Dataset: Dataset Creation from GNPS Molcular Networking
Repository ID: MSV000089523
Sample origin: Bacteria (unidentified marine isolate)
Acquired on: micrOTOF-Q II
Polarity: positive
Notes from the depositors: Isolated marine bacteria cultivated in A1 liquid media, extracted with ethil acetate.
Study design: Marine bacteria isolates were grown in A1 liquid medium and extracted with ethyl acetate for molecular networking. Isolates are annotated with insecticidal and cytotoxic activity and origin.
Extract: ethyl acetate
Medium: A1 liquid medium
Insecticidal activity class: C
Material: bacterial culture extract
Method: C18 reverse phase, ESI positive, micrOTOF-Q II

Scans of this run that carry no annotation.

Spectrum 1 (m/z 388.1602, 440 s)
136.0628/100.0,268.1088/75.0,342.1014/61.0,386.1583/57.6,343.1262/40.7,130.0645/40.2,121.0601/38.5,326.1075/36.0,327.1050/34.7,271.1058/31.3,269.1118/28.8,311.1259/28.4,371.1500/28.4,123.0164/26.7,256.1151/26.7,359.1043/24.2,276.1312/22.9,283.1037/22.5,337.0940/21.2,357.3072/21.2,137.0466/20.8,118.0624/20.3,140.0638/19.1,270.1067/19.1,310.0760/19.1,286.1080/18.6,341.0770/18.6,272.0916/17.8

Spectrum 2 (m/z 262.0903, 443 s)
120.0796/100.0,103.0522/61.2,114.0542/21.9,121.0818/12.5,104.0555/10.4,91.0480/5.1,102.0430/3.6,98.0419/3.5,115.0582/3.4,93.0641/2.8,105.0647/2.4,131.0602/2.4,116.0583/2.3,92.0498/2.2,233.1256/2.1,126.0405/2.1,110.0576/2.0,260.1108/2.0

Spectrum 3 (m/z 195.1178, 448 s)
149.1083/100.0,123.0908/75.0,121.0753/53.0,107.0571/48.7,122.0810/33.1,108.0708/16.4,136.0969/16.1,94.0631/13.6,135.0929/13.0,95.0546/11.2,150.1042/8.6,133.0727/8.4,106.0617/6.4,109.0753/5.7,177.1034/5.6,93.0533/5.5,97.0760/4.7,96.0658/4.5,124.0861/4.2,134.0708/4.0,125.0578/3.9,118.0601/3.5,91.0502/3.1,138.1073/2.8,115.0579/2.8,103.0426/2.7,117.0749/2.7,116.0473/2.5

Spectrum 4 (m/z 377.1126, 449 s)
377.1137/100.0,347.1232/51.5,359.1027/46.1,301.1161/32.0,130.0662/25.0,329.1164/17.8,360.1091/12.3,315.1109/10.0,375.1575/8.1,361.1118/7.3,287.1002/5.8,348.1198/4.9,282.1249/4.7,158.0633/4.4,300.1252/4.4,129.0562/3.7,120.0422/3.6,341.0950/3.5,273.1184/3.3,285.1059/3.1,283.1008/2.7,303.1367/2.7,302.1364/2.6,316.1122/2.5,317.1046/2.5,357.1129/2.5,272.1101/2.4,349.1149/2.3

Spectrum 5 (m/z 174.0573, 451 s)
129.0472/100.0,130.0511/73.8,103.0557/40.2,104.0519/37.7,157.0410/35.3,101.0430/34.4,119.0758/32.8,91.0534/30.3,128.0378/29.5,113.0438/28.7,156.0634/27.1,102.0462/23.8,131.1523/5.7

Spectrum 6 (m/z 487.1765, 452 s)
268.1068/100.0,455.1664/53.9,323.1239/44.9,136.0627/42.3,300.1311/30.9,305.1174/23.6,354.1548/15.6,282.1143/13.0,287.0904/11.1,485.1785/10.9,269.1021/10.8,105.0620/10.6,129.0524/9.8,414.1255/9.7,277.1117/9.4,272.1004/8.3,322.0993/8.3,470.1905/8.3,174.0573/8.1,468.1484/8.1,312.1180/7.8,348.0660/7.8,472.2088/7.6,467.1172/7.3,130.0669/6.6,274.1228/6.6,260.0876/6.4,324.1496/6.4

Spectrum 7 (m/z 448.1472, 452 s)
448.1508/100.0,350.1278/68.6,287.1173/35.1,331.1069/19.9,446.1604/19.4,446.2977/16.3,351.1225/14.1,311.1007/13.5,332.1219/11.3,272.0854/10.5,289.0952/9.7,317.0939/9.5,387.1199/9.2,288.1143/9.1,273.1004/8.0,286.1055/7.6,271.0804/7.5,299.0722/7.2,352.1110/7.1,430.1548/7.1,290.1115/6.8,333.1276/6.6,95.0070/6.4,256.0874/6.2,429.1350/6.2,285.1323/6.0,386.1400/5.9,318.0828/5.6

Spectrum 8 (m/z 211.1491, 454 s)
140.0501/100.0,114.0904/41.8,113.0407/36.3,115.0511/25.9,114.0324/15.0,138.1263/12.4,98.0518/11.6,185.0730/10.4,154.0684/8.5,155.1579/8.1,137.0696/7.8,117.0489/7.1,166.0525/5.4,141.0626/4.8,97.0435/4.4,181.0740/4.3,167.0606/4.2,112.0367/4.1,129.0438/4.0,211.1511/3.7,125.0617/3.6,153.0690/3.4,183.1512/3.0,119.0736/2.7,111.0676/2.6,86.0890/2.5,109.0763/2.5,139.0513/2.3

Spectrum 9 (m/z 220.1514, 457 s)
135.0908/100.0,107.0574/15.8,120.0653/12.1,128.0460/11.5,133.0710/10.7,119.0598/8.7,98.0555/7.9,136.0894/7.3,94.0655/6.8,108.0571/6.8,125.0735/6.8,132.0489/6.8,102.0427/6.6,115.0530/6.3,103.0569/5.9,106.0593/5.4,130.0764/5.2,109.0979/5.1,137.0914/4.4,140.0528/4.0,99.0651/3.8,156.1208/3.8,92.0472/3.6,118.0696/3.6,190.0872/3.5,144.0861/3.3,105.0548/3.1,150.0809/3.1

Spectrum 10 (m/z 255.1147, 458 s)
255.1158/100.0,115.0512/58.8,154.0633/21.9,155.0656/21.0,140.0462/17.0,141.0581/7.6,107.0424/7.3,168.0700/7.0,182.0866/7.0,181.0835/6.0,169.0707/5.6,129.0677/5.4,130.0599/5.4,120.0708/4.7,195.1050/4.5,128.0394/4.0,109.0836/3.9,126.0312/3.9,237.1147/3.9,161.0380/3.9,210.1145/3.9,143.0700/3.8,117.0511/3.7,183.0829/3.7,89.0316/3.6,105.0413/3.6,118.0496/3.6,106.0794/3.5

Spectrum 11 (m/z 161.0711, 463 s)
161.0736/100.0,104.0475/84.3,115.0413/64.3,108.0388/62.2,106.1013/59.3,120.0445/54.3,118.0448/51.4,107.0466/39.3,132.0742/37.1,92.0197/30.7,134.0612/30.0,90.0389/27.9,133.0611/25.0,131.0609/16.4,152.1379/15.0,136.1664/8.6

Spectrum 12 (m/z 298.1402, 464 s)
282.1268/100.0,154.0681/93.0,130.0631/86.3,132.0462/69.7,181.0791/66.7,106.0562/48.7,283.1206/38.7,103.0530/37.3,182.0811/36.0,118.0568/35.7,280.1215/30.3,128.0518/26.3,91.0565/25.3,126.0344/24.3,105.0652/21.3,281.1257/21.0,155.0636/20.3,108.0478/19.3,119.0619/17.7,265.1663/17.7,266.1465/17.7,96.0434/17.0,109.0887/17.0,278.1090/17.0,115.0494/16.7,168.0687/16.7,140.0522/16.3,152.0537/16.3

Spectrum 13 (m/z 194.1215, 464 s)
121.0629/100.0,103.0527/31.9,91.0513/11.4,122.0737/6.5,93.0623/5.3,104.0580/3.9,102.0453/3.1

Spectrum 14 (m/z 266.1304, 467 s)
266.1287/100.0,123.0804/15.9,154.0669/15.5,98.0592/5.0,181.0769/4.9,155.0714/4.7,264.1008/4.5,118.0591/4.2,103.0568/4.1,104.0531/3.9,136.0712/3.6,146.0679/2.9,117.0702/2.4,140.0452/2.4,129.0556/2.3,127.0994/2.3,132.0431/2.3,107.0508/2.3,106.0426/2.2,124.0791/2.0,127.0501/2.0,147.0680/2.0,141.0456/2.0,160.0623/1.9,116.0505/1.9,113.0404/1.9,130.0643/1.9,115.0503/1.8

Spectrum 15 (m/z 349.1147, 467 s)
123.0771/100.0,347.1393/34.2,118.0631/14.5,330.0903/12.5,273.1221/11.9,108.0453/11.6,333.0841/10.6,91.0490/10.5,265.0988/10.5,267.0822/10.3,329.1049/9.7,256.0984/8.6,332.1056/8.5,284.0772/7.9,162.1218/7.4,297.0699/7.4,314.1230/7.3,306.1308/7.1,260.0871/6.8,331.1341/6.8,110.0299/6.6,158.0520/6.4,105.0695/6.2,124.0776/6.1,130.0702/6.1,144.0330/6.1,259.0740/5.9,313.0980/5.8

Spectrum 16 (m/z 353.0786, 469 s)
353.0789/100.0,329.0753/44.6,267.0820/26.3,311.0792/25.3,335.0717/19.2,291.0706/16.3,136.0583/13.5,336.0727/10.8,245.0710/9.7,273.0753/9.5,288.0859/7.1,285.0872/6.7,317.1080/6.5,337.1136/6.2,336.1537/6.1,343.0854/5.9,283.0511/5.4,91.0492/5.3,323.1054/5.3,261.0832/5.2,351.1016/5.0,322.1368/4.8,275.1007/4.6,290.0976/4.3,130.0383/4.2,312.0860/4.2,293.1165/3.9,123.0706/3.8

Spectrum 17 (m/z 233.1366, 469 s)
101.0192/100.0,146.0548/100.0,120.0444/87.9,115.0573/67.0,104.0502/60.4,116.1072/54.9,117.0581/53.9,132.0485/53.9,103.0384/49.4,106.0643/49.4,159.0702/46.1,107.0436/45.0,114.0516/38.5,122.0813/36.3,130.0691/34.1,100.0284/31.9,160.0744/30.8,94.0567/28.6,129.9996/18.7,132.9836/11.0

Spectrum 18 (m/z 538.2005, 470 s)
288.1190/100.0,538.1971/78.5,536.2440/32.2,463.1176/30.7,492.1862/30.2,289.1243/27.1,329.0788/25.7,474.1945/25.7,510.2128/24.6,311.0861/23.1,312.1113/21.5,310.0692/21.2,326.0841/18.3,509.1231/17.2,271.1049/15.7,332.1208/15.2,361.1142/14.1,520.1710/13.9,393.1123/13.4,521.2027/13.2,283.0633/12.8,277.1458/12.5,334.1449/12.3,505.1676/12.3,120.0382/11.8,302.1119/11.6,504.1624/11.6,327.0522/11.4

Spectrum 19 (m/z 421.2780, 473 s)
114.0928/100.0,138.1275/50.2,211.1436/44.3,419.1338/28.5,110.0619/18.8,98.0541/16.8,391.1523/13.2,212.1409/13.0,317.1088/8.7,331.1377/8.1,277.0898/7.8,130.0575/7.4,284.1137/7.0,91.0489/6.7,297.1258/6.7,315.1537/6.5,313.0983/6.1,357.1211/6.1,265.0985/5.9,289.1106/5.8,296.1118/5.5,300.1326/5.4,344.1277/5.4,155.1728/5.0,270.0794/5.0,278.1426/5.0,112.0502/4.9,120.0417/4.9

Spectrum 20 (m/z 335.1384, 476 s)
335.1418/100.0,317.0928/13.2,333.1530/5.9,255.0965/5.1,181.0775/2.8,318.1010/2.7,256.0981/2.6,130.0595/2.4,154.0672/2.2,289.1138/2.1,299.0870/2.1,300.0871/2.1,318.1946/1.8,132.0418/1.5,261.0879/1.5,253.0714/1.4,298.0765/1.4,302.0905/1.4,115.0462/1.4,266.1087/1.3,319.0770/1.3,117.0509/1.2,292.1690/1.2,319.2813/1.2,97.0203/1.2,128.0466/1.1,273.0843/1.1,300.1781/1.1

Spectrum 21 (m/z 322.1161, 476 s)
320.1007/100.0,130.0643/76.7,119.0720/69.8,147.0890/42.3,277.1460/42.3,258.0725/41.3,274.1394/38.1,276.1205/36.5,286.1289/32.8,146.0516/32.3,305.1622/32.3,137.0855/31.7,275.1173/31.7,302.1339/31.7,154.0702/29.6,257.0930/28.6,297.1360/28.0,110.0514/27.5,289.1111/27.5,303.1143/27.5,292.1904/27.0,97.0794/25.9,290.0930/25.9,107.0416/25.4,113.0507/24.9,262.0770/24.9,285.1147/24.9,134.0716/24.3

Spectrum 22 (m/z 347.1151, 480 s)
329.1104/100.0,301.1158/84.7,283.1126/44.6,123.0783/37.8,345.1393/35.6,302.1221/35.3,331.1134/32.2,330.1081/27.4,315.1071/23.4,295.0558/21.2,327.1339/20.6,132.1066/19.8,303.1333/19.5,311.1047/18.6,261.1362/16.9,284.0948/16.9,120.0730/16.1,243.1911/16.1,117.0659/14.4,164.0868/14.4,297.1584/14.4,301.2213/14.4,316.0871/14.1,334.0927/14.1,128.1066/13.8,130.0606/13.8,95.1041/13.6,97.0074/12.4

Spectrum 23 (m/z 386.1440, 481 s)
91.0495/100.0,386.1495/87.2,136.0627/70.3,384.1504/25.0,92.0528/13.6,94.0373/12.4,137.0531/10.6,119.0350/9.3,107.0534/8.6,351.1298/8.5,367.1494/7.8,359.0958/7.6,369.1746/7.4,251.0950/7.3,271.1076/7.3,312.1289/6.8,115.0393/6.6,370.1435/6.6,283.1173/6.4,337.1252/6.4,156.0921/6.1,308.1027/6.1,183.1510/5.8,135.0944/5.7,93.0581/5.6,96.0419/5.5,341.1465/5.5,310.1131/5.2

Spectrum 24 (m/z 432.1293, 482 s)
97.0243/100.0,430.3302/65.2,414.1253/38.8,136.0605/19.8,430.1703/16.8,415.1417/13.5,397.1620/12.5,297.0873/11.7,416.1422/9.9,314.1016/9.8,319.0847/8.3,137.0724/7.3,305.1180/7.0,313.0692/7.0,278.0750/6.8,318.1180/6.8,369.0820/6.8,400.1343/6.4,105.0677/6.2,360.1631/5.9,288.1219/5.8,143.0102/5.6,371.1335/5.6,309.0871/5.6,121.0719/5.3,328.1347/5.2,299.0799/5.0,387.1188/4.8

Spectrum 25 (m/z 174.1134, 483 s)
103.0517/100.0,115.0510/60.6,129.0541/60.6,128.0534/55.3,105.0288/54.2,119.0465/48.9,91.0540/46.8,130.0604/45.8,102.0399/44.7,104.0584/43.6,117.0573/43.6,108.0419/42.6,71.0950/39.4,97.0052/28.7,146.0579/23.4,114.0007/14.9,129.9816/10.6,101.8816/9.6,121.1615/9.6,86.0285/6.4

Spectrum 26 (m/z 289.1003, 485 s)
289.0996/100.0,271.0846/19.8,272.0893/5.9,244.1030/3.8,273.0899/3.8,134.0568/3.7,270.0716/3.7,124.0708/3.5,104.0490/2.8,115.0713/2.8,106.0814/2.8,269.1436/2.7,113.0467/2.3,119.0759/2.2,91.0496/2.2,105.0335/2.2,252.0648/2.2,255.0918/2.1,135.0919/2.0,287.1595/1.9,116.0602/1.8,259.0885/1.8,108.0390/1.8,111.0434/1.8,114.0912/1.8,129.0631/1.8,243.0869/1.8,257.1165/1.8

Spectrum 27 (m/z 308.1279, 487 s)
130.0640/100.0,308.1309/86.6,131.0648/12.5,158.0605/12.2,103.0491/10.5,107.0513/10.2,159.0616/6.0,290.1046/5.2,272.0958/4.9,306.1346/4.9,132.0621/4.6,291.1240/4.5,108.0553/3.8,160.0679/3.5,119.0482/3.2,105.0625/2.9,134.0682/2.5,264.1347/2.3,293.0735/2.3,110.0623/2.3,129.0592/2.3,93.0496/2.2,133.0691/2.2,140.0668/2.2,273.1323/2.1,148.0686/2.1,288.1824/2.1,275.1321/2.1

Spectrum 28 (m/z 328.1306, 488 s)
282.1231/100.0,300.1406/59.5,283.1244/38.4,310.1110/28.0,130.0648/23.3,326.1572/22.0,297.1218/13.3,120.0655/12.0,301.1414/12.0,282.8799/11.2,139.0732/10.9,272.1234/10.9,108.0761/10.6,309.1160/10.6,311.1607/10.2,295.1674/10.1,107.0211/9.4,132.0358/9.3,256.0725/8.8,312.1405/8.8,269.1301/8.3,308.1177/8.3,277.0670/8.1,284.0870/8.1,107.0656/7.5,157.0726/7.3,94.0636/7.2,128.9279/7.2

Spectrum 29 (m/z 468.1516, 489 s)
466.1519/100.0,172.0572/59.2,452.1160/52.0,332.0448/49.3,324.1019/44.7,334.1830/42.8,59.9689/40.1,317.1062/38.8,451.2382/38.8,431.1824/37.5,263.1447/35.5,375.1504/35.5,128.1024/34.2,409.1163/34.2,108.0379/33.6,136.0589/33.6,269.0972/32.9,306.1155/32.9,319.1258/32.2,392.1176/32.2,451.1359/31.6,250.0832/30.9,355.1717/30.9,328.1109/30.3,308.0616/29.0,314.0962/29.0,356.1609/29.0,284.1155/28.3

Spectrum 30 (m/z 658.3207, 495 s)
386.1429/100.0,387.1480/23.7,136.0596/19.4,447.1434/6.7,347.1181/3.6,342.0999/2.8,316.1201/2.7,439.1670/2.6,281.1082/2.5,358.0656/2.3,448.1709/2.2,461.1424/2.2,391.1627/2.1,604.2461/2.1,378.1136/2.0,576.2090/2.0
